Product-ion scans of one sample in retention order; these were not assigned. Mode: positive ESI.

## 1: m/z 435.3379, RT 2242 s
• 417.2749;14
• 375.1060;4
• 325.9836;3
• 324.8572;41
• 323.9086;9
• 322.8956;100
• 321.9373;4
• 320.8519;33
• 309.1542;4
• 295.1216;9
• 294.1867;3
• 291.1734;4
• 277.1487;5
• 276.2007;6
• 212.8427;5
• 210.8910;11
• 208.9073;6
• 142.1468;3
• 141.1539;4
• 128.0333;4
• 127.1409;7

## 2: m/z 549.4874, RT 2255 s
• 549.4834;100
• 540.7281;5
• 533.2383;1
• 532.3900;3
• 531.3838;14
• 521.5782;1
• 519.3854;1
• 514.2313;1
• 513.0609;1
• 505.7725;1
• 504.8426;1
• 494.1817;1
• 493.3292;3
• 490.7535;1
• 489.5624;5
• 475.4283;6
• 460.9387;1
• 455.5558;1
• 434.5076;1
• 430.7273;1
• 423.2297;2
• 409.1813;2
• 321.1800;2
• 293.3377;2
• 265.1872;9
• 257.2941;1
• 247.0850;1
• 239.1508;6
• 238.2787;1
• 237.2071;10
• 219.2240;2
• 211.1217;4
• 151.1441;1
• 149.1068;1
• 135.0989;2
• 123.0988;2

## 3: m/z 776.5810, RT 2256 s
• 759.6699;10
• 758.6229;56
• 716.7218;3
• 591.6124;15
• 504.3502;4
• 185.0533;6
• 183.9761;100

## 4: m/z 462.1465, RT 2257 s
• 446.0413;7
• 445.1791;100
• 444.5378;48
• 427.1376;5
• 418.7246;4
• 418.0219;4
• 406.4513;4
• 402.3698;9
• 376.7270;3

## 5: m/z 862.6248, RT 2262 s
• 845.6421;14
• 844.4432;44
• 832.3457;4
• 831.5138;4
• 827.8523;4
• 826.4326;6
• 821.3528;4
• 820.4734;3
• 819.7113;4
• 808.0117;4
• 803.5424;15
• 802.8804;10
• 797.0424;5
• 788.6735;4
• 785.1760;4
• 777.8052;9
• 776.7595;7
• 775.6899;100
• 764.6143;7
• 762.1824;7
• 742.6703;9
• 732.4479;6
• 686.6180;4
• 679.4808;10
• 677.6907;9
• 645.6226;4
• 624.3219;6
• 620.4305;7
• 612.4475;4
• 606.5011;4
• 564.3228;7
• 520.5825;9
• 507.2377;3
• 505.4261;7
• 490.3385;6
• 477.2695;4

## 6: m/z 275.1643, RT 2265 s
• 258.1415;18
• 257.1623;100
• 233.1878;10
• 197.0865;30
• 183.1868;8
• 177.1085;12
• 167.1327;5
• 132.1232;19
• 129.1259;7
• 127.1298;6
• 121.1555;12

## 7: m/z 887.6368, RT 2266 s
• 885.4967;25
• 878.9603;39
• 870.3739;40
• 869.4934;100
• 851.4454;59
• 843.6095;33
• 832.8597;23
• 831.5912;33
• 829.6251;37
• 828.6449;55
• 807.2782;26
• 805.6133;24
• 801.8405;52
• 800.5676;50
• 786.1252;23
• 782.6753;19
• 779.4365;28
• 769.5409;33
• 742.4358;28
• 741.4417;22
• 725.5682;18
• 643.7197;21
• 605.7346;39
• 603.3807;20
• 601.4476;35
• 591.2673;20
• 560.0735;25
• 548.2678;35
• 539.3549;26
• 537.2601;28
• 517.3511;31
• 505.3714;36
• 504.5591;29
• 455.3711;96
• 339.1818;23
• 282.9776;20

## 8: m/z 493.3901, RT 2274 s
• 488.8718;9
• 484.7050;5
• 476.2913;19
• 475.3462;100
• 474.0626;4
• 470.7027;8
• 461.2512;6
• 457.3250;9
• 452.3978;5
• 451.3158;11
• 450.0990;10
• 449.1130;12
• 435.3101;20
• 434.3371;34
• 433.2210;54
• 432.5274;7
• 431.1854;5
• 419.4681;5
• 411.3246;5
• 405.2367;14
• 403.2978;4
• 393.2959;5
• 384.3118;4
• 377.3296;5
• 361.3419;4
• 357.2598;4
• 353.2043;5
• 337.1733;5
• 321.4001;4
• 319.1292;7
• 305.2270;6
• 295.0434;4
• 265.2109;4
• 181.0162;7
• 163.2006;4
• 128.8949;4

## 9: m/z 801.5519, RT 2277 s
• 793.2156;32
• 785.7460;20
• 784.5140;15
• 783.6084;67
• 760.1245;24
• 757.3866;35
• 745.3907;30
• 743.8783;16
• 742.6394;71
• 741.6167;54
• 740.6027;20
• 727.5183;29
• 716.8536;18
• 714.7307;37
• 703.7228;43
• 683.9283;18
• 675.5135;18
• 673.5150;15
• 663.6843;24
• 660.5265;26
• 594.7548;17
• 581.6012;18
• 580.7480;31
• 520.5359;15
• 505.4570;24
• 503.3318;28
• 501.6541;17
• 489.2890;26
• 483.4826;17
• 478.9970;17
• 467.3004;32
• 429.1991;16
• 381.3148;20
• 375.1835;21
• 336.0417;17
• 184.0327;100

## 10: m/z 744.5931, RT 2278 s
• 727.9885;4
• 727.1552;5
• 726.3262;11
• 711.1058;3
• 686.3986;5
• 685.4354;12
• 684.2379;16
• 668.1406;4
• 659.1528;10
• 631.3534;3
• 603.6169;13
• 561.5646;4
• 184.9971;3
• 183.9675;100

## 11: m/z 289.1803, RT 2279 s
• 272.2159;15
• 271.2474;100
• 261.0425;35
• 259.1625;5
• 253.2303;24
• 244.0359;5
• 243.2088;32
• 239.1309;8
• 233.0987;8
• 230.1309;17
• 229.0656;13
• 228.2061;32
• 215.9795;8
• 215.1609;9
• 213.1041;4
• 206.9506;9
• 190.9599;6
• 189.2049;16
• 188.1944;5
• 179.1460;20
• 177.0360;4
• 175.1350;7
• 166.1115;16
• 128.8478;9
• 106.1313;27
• 105.0769;4
• 97.0601;11
• 89.1227;5

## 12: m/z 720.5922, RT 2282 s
• 703.2388;4
• 702.2623;16
• 659.6626;6
• 632.5592;4
• 597.4403;3
• 482.3403;4
• 364.2967;7
• 183.9852;100

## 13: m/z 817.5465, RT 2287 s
• 762.7778;6
• 687.1295;7
• 643.0151;6
• 599.3858;12
• 496.9593;8
• 488.4631;7
• 481.2288;9
• 479.2171;15
• 461.2101;8
• 424.2251;6
• 331.3561;6
• 330.2820;6
• 252.0121;5
• 231.8499;6
• 220.9456;7
• 219.1745;7
• 185.0772;15
• 184.0727;100
• 148.0210;5
• 141.0820;5
• 136.1121;8

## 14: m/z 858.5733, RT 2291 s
• 858.5806;72
• 844.5282;4
• 843.2532;7
• 841.4620;11
• 840.5586;29
• 835.4816;8
• 826.5074;11
• 814.6615;10
• 802.3998;13
• 799.6600;7
• 798.5022;9
• 781.4348;6
• 773.9926;6
• 771.5878;21
• 750.4266;5
• 740.3174;4
• 731.5045;12
• 716.9385;6
• 714.8546;4
• 674.5194;4
• 673.5146;22
• 632.4975;7
• 604.3392;6
• 576.5630;11
• 531.3950;4
• 520.2354;11
• 516.3782;7
• 504.2316;6
• 503.1772;6
• 502.1693;13
• 485.4229;4
• 480.3806;6
• 479.1469;4
• 283.9912;4
• 283.0215;5
• 184.0352;100

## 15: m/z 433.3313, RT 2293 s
• 322.9362;7
• 321.0131;11
• 307.1797;25
• 293.1378;31
• 289.1124;100
• 275.0931;77
• 149.0117;3
• 141.0795;69
• 127.0735;63
• 99.1099;13
• 85.0882;18

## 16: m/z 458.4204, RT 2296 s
• 441.3952;4
• 440.4283;13
• 326.2663;7
• 325.2971;100
• 174.1380;51
• 156.0681;5

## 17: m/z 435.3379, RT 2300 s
• 417.3480;11
• 324.9218;30
• 323.9691;10
• 322.9110;100
• 320.9779;36
• 309.2840;4
• 295.2691;3
• 291.1907;11
• 290.1196;10
• 289.1789;5
• 277.1645;10
• 276.1183;11
• 275.1387;4
• 212.9471;4
• 210.9742;11
• 208.9724;4
• 143.0903;4
• 142.1587;9
• 141.1314;10
• 128.1583;6
• 127.0941;8
• 85.0639;4

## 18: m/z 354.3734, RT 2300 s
• 354.3729;100
• 285.0094;6
• 266.9986;1
• 103.0754;5

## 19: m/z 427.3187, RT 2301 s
• 409.1438;10
• 367.1714;4
• 307.2523;100
• 287.1803;5
• 269.1882;26
• 142.9716;13
• 128.9602;5

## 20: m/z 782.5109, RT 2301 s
• 599.5006;10
• 577.5172;6
• 346.1758;32
• 303.1703;20
• 260.1644;49
• 219.1741;100
• 184.0730;24
• 146.9817;14

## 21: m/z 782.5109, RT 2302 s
• 723.4601;67
• 599.5919;8
• 564.3120;100
• 346.1390;32
• 303.2177;6
• 260.0872;30

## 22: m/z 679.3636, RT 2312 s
• 662.3692;12
• 661.3708;100
• 652.5249;10
• 649.0846;20
• 643.9965;11
• 642.9877;8
• 636.1524;6
• 635.5322;11
• 623.6671;14
• 621.7691;9
• 619.3289;26
• 602.7993;10
• 594.2182;29
• 576.7837;16
• 573.4330;9
• 571.0229;6
• 569.0734;17
• 556.1527;5
• 547.5248;7
• 505.4425;27
• 504.7307;28
• 491.4194;6
• 469.5161;30
• 443.1626;15
• 435.3631;16
• 423.0531;7
• 422.2834;11
• 411.8595;15
• 383.0891;23
• 372.2216;4
• 354.4286;11
• 247.0497;7
• 245.0830;8
• 184.0509;19
• 177.0855;12

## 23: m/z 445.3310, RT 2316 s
• 422.3726;6
• 405.7884;19
• 359.0271;50
• 341.0176;29
• 286.8776;6
• 167.0343;8
• 158.0962;6
• 149.0446;20
• 149.0230;100
• 109.9399;5

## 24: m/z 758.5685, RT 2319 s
• 741.3329;9
• 740.5681;89
• 699.7432;5
• 698.4275;3
• 617.6636;13
• 599.4540;3
• 573.4978;3
• 504.2919;6
• 503.0700;30
• 429.0509;13
• 355.0914;4
• 341.0406;4
• 281.0709;19
• 184.0136;100

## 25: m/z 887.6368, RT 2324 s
• 869.5503;58
• 865.8979;11
• 865.1068;7
• 860.4996;11
• 857.4734;7
• 856.7103;7
• 852.3933;8
• 846.6145;7
• 839.4534;7
• 831.6594;17
• 829.5729;8
• 828.5292;15
• 802.7944;14
• 801.5581;14
• 789.2512;6
• 787.5541;7
• 773.6888;7
• 767.6757;15
• 737.0120;6
• 734.0137;7
• 725.8024;6
• 711.6229;9
• 702.9130;6
• 646.5345;6
• 631.3208;6
• 627.7032;9
• 622.8488;8
• 605.6569;14
• 587.2671;10
• 571.3104;8
• 567.2361;8
• 504.3976;7
• 502.4034;6
• 455.3165;100
• 454.2824;7
• 286.9389;15

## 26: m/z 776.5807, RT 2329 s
• 759.5702;5
• 758.6351;10
• 733.3848;3
• 731.6349;3
• 652.7219;3
• 591.6331;17
• 185.0180;4
• 183.9742;100

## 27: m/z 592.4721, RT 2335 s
• 592.4744;87
• 584.2656;33
• 577.0365;18
• 576.0903;7
• 575.3381;58
• 574.5107;68
• 573.5027;16
• 565.1031;6
• 561.3052;7
• 557.2422;7
• 549.1795;6
• 546.8551;5
• 544.7520;6
• 539.4243;7
• 533.9988;17
• 533.0881;59
• 532.0933;100
• 531.2980;57
• 528.9345;5
• 518.5361;9
• 515.4129;12
• 506.9327;5
• 505.0701;6
• 497.2447;5
• 494.2481;12
• 492.3522;6
• 489.3550;5
• 459.3821;5
• 443.2434;5
• 430.1129;7
• 401.3604;7
• 394.6570;5
• 391.9644;5
• 253.2694;6
• 184.1126;6
• 167.9696;5

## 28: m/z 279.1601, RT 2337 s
• 262.2714;8
• 261.2760;100
• 251.2500;32
• 243.9985;7
• 243.1539;18
• 238.1400;6
• 237.2622;6
• 235.2582;12
• 223.0877;4
• 219.1078;12
• 205.0568;23
• 200.0465;7
• 198.9901;5
• 181.0274;4
• 168.9779;6
• 167.1151;7
• 163.2031;5
• 149.0897;7
• 121.1213;7

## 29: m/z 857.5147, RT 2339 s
• 597.4851;4
• 575.5031;22
• 283.0187;100
• 265.0084;4
• 185.0767;3
• 184.0731;30

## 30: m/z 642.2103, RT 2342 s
• 639.8365;10
• 632.9357;14
• 628.1722;14
• 624.9932;6
• 624.3427;54
• 623.5144;51
• 619.9276;9
• 612.6840;7
• 598.0342;9
• 596.1855;6
• 584.7564;12
• 583.0915;15
• 581.9118;13
• 577.0819;8
• 567.9321;8
• 564.0626;12
• 557.0511;31
• 555.4131;12
• 549.5211;7
• 533.3364;11
• 528.4117;12
• 523.7454;14
• 514.1750;8
• 484.2934;6
• 453.3531;11
• 385.4222;20
• 362.2570;6
• 361.4135;100
• 342.9870;11
• 328.9833;6
• 323.0991;6
• 311.2711;7
• 284.2516;15
• 283.2330;9
• 274.1559;10
• 208.1773;7

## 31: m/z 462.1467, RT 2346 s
• 445.1604;100
• 443.9146;18
• 405.3020;5
• 404.2936;4
• 402.2169;11
• 386.2656;4
• 374.9502;3

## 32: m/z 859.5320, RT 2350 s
• 577.5077;7
• 576.5045;3
• 285.0229;6
• 284.0219;12
• 283.0181;41
• 185.0763;11
• 184.0728;100

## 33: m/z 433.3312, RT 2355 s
• 322.8763;16
• 320.9221;18
• 307.1942;21
• 293.1271;20
• 289.1102;96
• 275.1083;100
• 210.9683;3
• 149.0008;10
• 141.0842;56
• 127.0619;52
• 99.0943;9
• 85.1169;19

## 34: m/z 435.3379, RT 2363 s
• 417.2797;12
• 324.8620;38
• 323.8860;9
• 322.8931;100
• 321.9432;4
• 320.8636;35
• 309.2176;3
• 308.2039;4
• 295.0791;3
• 291.1066;15
• 290.1458;14
• 277.1490;13
• 276.1863;14
• 275.1717;6
• 210.8841;10
• 208.9112;3
• 142.1267;8
• 141.0489;10
• 128.1297;5
• 127.1179;7
• 99.0388;3
• 85.0620;5

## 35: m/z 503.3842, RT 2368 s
• 415.2582;19
• 377.1849;22
• 257.8166;17
• 233.8908;20
• 216.0564;19
• 149.0439;43
• 108.0445;100

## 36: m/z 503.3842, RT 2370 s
• 494.6545;17
• 486.9162;13
• 486.2887;100
• 485.2993;96
• 467.6820;7
• 463.7809;7
• 459.3080;14
• 458.3437;10
• 447.2888;14
• 446.1123;6
• 445.0891;20
• 443.3180;23
• 432.0966;6
• 429.2669;5
• 428.1859;6
• 425.3582;4
• 420.9881;5
• 419.2817;6
• 418.3132;11
• 410.9173;6
• 403.2773;6
• 377.1558;41
• 373.1843;4
• 359.2582;8
• 341.1839;5
• 331.1729;10
• 329.3047;8
• 300.2594;5
• 281.1254;17
• 279.1251;12
• 251.1979;5
• 247.1290;29
• 245.1983;6
• 205.2196;4
• 195.0802;7
• 189.1928;5

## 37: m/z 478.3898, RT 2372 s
• 461.2225;10
• 460.0047;8
• 433.2781;100
• 431.7160;3
• 417.9634;3

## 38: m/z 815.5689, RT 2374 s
• 810.2874;7
• 807.2118;7
• 801.1707;7
• 798.3990;12
• 797.4219;57
• 790.2776;10
• 761.4141;8
• 756.5906;55
• 755.7439;26
• 741.9570;14
• 740.3964;13
• 730.5657;15
• 728.8108;37
• 727.7844;10
• 726.0999;25
• 717.8751;12
• 713.4329;31
• 707.4778;7
• 659.8477;7
• 617.3976;7
• 585.1833;14
• 549.3529;8
• 531.2271;12
• 508.2795;8
• 507.4390;8
• 503.2088;8
• 457.2562;10
• 451.4258;8
• 447.3061;12
• 423.3109;100
• 415.3821;56
• 389.4586;7
• 339.2867;7
• 294.2042;11
• 209.9856;8
• 184.0051;91

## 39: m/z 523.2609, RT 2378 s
• 506.4030;6
• 505.3481;45
• 504.5936;9
• 467.2486;4
• 463.3475;4
• 369.4349;7
• 271.0881;6
• 253.1409;38
• 215.0204;49
• 159.0017;100
• 144.9443;3
• 141.0493;4
• 131.0810;10

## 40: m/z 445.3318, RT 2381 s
• 445.3342;63
• 431.9128;4
• 429.1914;54
• 428.2204;14
• 427.2988;37
• 417.3526;7
• 414.2135;4
• 410.4576;4
• 399.3058;8
• 391.1655;5
• 388.0997;11
• 386.7064;8
• 385.2927;6
• 369.3667;5
• 360.0878;3
• 353.3505;5
• 341.3433;6
• 326.1665;11
• 316.0988;3
• 307.1997;72
• 305.2503;16
• 298.1988;4
• 289.1224;51
• 287.0102;60
• 263.0992;6
• 245.1360;9
• 207.1865;4
• 195.0915;13
• 177.0142;5
• 167.1354;5
• 148.9666;14
• 141.1338;52
• 139.1108;100
• 109.1470;3
• 99.1203;5
• 97.0582;5

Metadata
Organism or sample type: Homo sapiens
Instrument: LTQ Orbitrap Velos
Study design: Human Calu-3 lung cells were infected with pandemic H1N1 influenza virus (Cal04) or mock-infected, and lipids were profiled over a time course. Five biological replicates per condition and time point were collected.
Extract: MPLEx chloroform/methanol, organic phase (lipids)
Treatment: mock infection
Method: lipidomics LC-MS/MS, positive mode, C18 column, LTQ Orbitrap Velos
Strain: Calu-3
Material: cultured lung cells, lipid extract
Time: 0 h
Project: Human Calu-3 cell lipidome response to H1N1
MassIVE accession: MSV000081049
